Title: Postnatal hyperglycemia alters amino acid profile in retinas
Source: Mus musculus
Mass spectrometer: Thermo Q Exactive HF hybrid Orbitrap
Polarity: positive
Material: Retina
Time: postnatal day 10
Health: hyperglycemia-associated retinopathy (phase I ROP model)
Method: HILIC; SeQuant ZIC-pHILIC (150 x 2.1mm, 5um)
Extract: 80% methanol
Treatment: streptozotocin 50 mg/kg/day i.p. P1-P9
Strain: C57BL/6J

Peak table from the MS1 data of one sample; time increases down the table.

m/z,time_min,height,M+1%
290.0742,2.89,8.2e4,-
217.1067,2.89,7.8e4,-
234.1334,2.89,7.5e4,-
218.1540,2.89,5.6e4,-
299.1898,2.89,5.5e4,-
397.0736,2.89,5.4e4,-
283.1585,2.89,4.2e4,-
359.9876,2.91,3.9e5,-
361.9858,2.91,1.8e5,-
149.0597,2.91,1.5e5,-
398.2747,2.91,1.3e5,-
762.5997,2.91,1.3e5,-
211.0964,2.91,1.1e5,-
180.1594,2.91,1.0e5,-
309.1593,2.91,7.8e4,-
239.0305,2.91,7.2e4,-
241.1544,2.91,6.7e4,-
219.1380,2.91,6.5e4,-
201.1485,2.91,5.2e4,-
188.1236,2.91,5.1e4,-
207.1378,2.91,4.1e4,-
213.1033,2.94,4.3e5,-
496.3397,2.94,3.7e5,27
258.1156,2.94,3.5e5,-
317.1890,2.94,3.4e5,21
163.1328,2.94,3.3e5,-
213.2139,2.94,2.8e5,24
332.0849,2.94,2.4e5,-
223.0964,2.94,2.2e5,-
449.3848,2.94,1.2e5,-
169.1224,2.94,8.2e4,-
86.0065,2.94,7.6e4,-
439.0839,2.94,6.3e4,-
202.1801,2.94,5.7e4,-
353.1866,2.94,5.7e4,-
151.1117,2.94,5.6e4,-
519.1882,2.94,5.1e4,-
468.3084,2.94,4.6e4,-
336.1195,2.94,4.4e4,-
262.1227,2.94,4.2e4,-
